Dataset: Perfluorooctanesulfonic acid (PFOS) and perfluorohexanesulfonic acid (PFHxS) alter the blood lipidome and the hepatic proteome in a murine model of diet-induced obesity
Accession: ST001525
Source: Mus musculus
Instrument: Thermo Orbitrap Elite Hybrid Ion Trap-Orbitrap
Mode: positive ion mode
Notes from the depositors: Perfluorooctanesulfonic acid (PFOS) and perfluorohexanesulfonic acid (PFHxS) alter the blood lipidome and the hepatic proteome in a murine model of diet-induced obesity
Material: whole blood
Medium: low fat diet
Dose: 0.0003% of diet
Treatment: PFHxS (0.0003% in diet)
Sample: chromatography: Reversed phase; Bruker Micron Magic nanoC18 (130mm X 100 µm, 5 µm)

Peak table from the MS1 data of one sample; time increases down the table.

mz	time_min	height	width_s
554.175	41.22	1.3e4	18
521.117	41.22	1.1e4	15
651.143	41.22	1.0e4	21
725.162	41.22	9.9e3	15
579.122	41.22	9.1e3	15
653.123	41.22	8.8e3	15
1259.324	41.22	8.6e3	15
998.286	41.22	8.2e3	15
924.268	41.22	8.0e3	15
1080.259	41.22	7.6e3	15
639.071	41.22	7.0e3	15
1221.343	41.22	6.3e3	15
1147.324	41.22	6.3e3	15
947.218	41.22	5.9e3	18
1055.296	41.22	5.8e3	15
1117.282	41.22	5.6e3	18
1146.324	41.22	5.2e3	15
449.096	41.22	5.1e3	18
703.212	41.22	5.0e3	15
1220.343	41.22	4.8e3	15
727.142	41.22	4.7e3	15
1054.294	41.22	4.4e3	15
777.231	41.22	4.4e3	15
711.126	41.22	4.3e3	33
1004.243	41.22	4.3e3	15
949.217	41.22	4.0e3	18
1334.342	41.22	4.0e3	14
713.090	41.22	3.8e3	15
778.230	41.22	3.6e3	15
858.203	41.22	3.6e3	15
1152.280	41.22	3.4e3	18
909.238	41.22	3.0e3	15
1225.297	41.22	3.0e3	18
910.234	41.22	2.8e3	41
801.160	41.22	2.7e3	33
875.178	41.22	2.4e3	15
876.180	41.22	2.4e3	21
984.253	41.22	1.8e3	34
785.145	41.22	1.8e3	30
1098.236	41.22	1.7e3	24
787.108	41.22	1.6e3	33
813.618	41.22	1.6e3	183
553.016	41.22	1.3e3	33
787.125	41.22	9.1e2	21
453.140	41.30	3.2e3	29
354.535	41.30	9.5e2	23
355.380	41.37	1.7e3	74
355.475	41.41	2.5e3	51
354.607	41.41	2.5e3	21
354.792	41.41	2.3e3	32
355.488	41.41	2.0e3	25
355.362	41.41	1.9e3	87
355.344	41.41	1.6e3	31
355.567	41.41	1.4e3	28
354.572	41.41	1.3e3	8
444.105	41.41	8.7e2	19
375.102	41.43	3.6e3	107
355.517	41.43	2.7e3	5
354.625	41.43	2.3e3	8
354.682	41.43	2.1e3	13
376.094	41.43	1.9e3	113
355.520	41.43	1.9e3	31
355.462	41.43	1.8e3	29
355.612	41.43	1.8e3	47
355.349	41.43	1.8e3	28
354.723	41.43	1.6e3	59
354.549	41.43	9.1e2	42
354.499	41.43	8.9e2	25
354.798	41.45	2.3e3	28
354.695	41.45	2.2e3	54
354.744	41.45	1.9e3	39
567.050	41.45	1.5e3	63
395.063	41.45	1.5e3	19
564.126	41.45	1.4e3	14
856.472	41.45	1.4e3	22
356.336	41.45	1.2e3	10
355.689	41.45	1.2e3	15
356.451	41.45	1.1e3	24
356.483	41.45	8.1e2	13
354.663	41.54	2.0e3	32
517.370	41.59	2.3e3	9
354.337	41.59	2.2e3	108
355.418	41.59	1.5e3	48
551.502	41.59	1.5e3	82
561.396	41.59	1.3e3	14
807.572	41.59	6.8e2	9
473.345	41.62	2.5e3	11
353.267	41.62	1.9e3	12
355.668	41.62	8.3e2	17
355.488	41.66	2.0e3	38
460.951	41.72	1.3e4	233
595.135	41.72	7.7e3	14
385.293	41.72	5.1e3	9
354.193	41.72	4.4e3	12
709.343	41.72	3.0e3	9
597.134	41.72	2.7e3	26
609.988	41.72	2.4e3	86
355.574	41.72	2.4e3	24
354.650	41.72	2.2e3	47
354.732	41.72	2.2e3	21
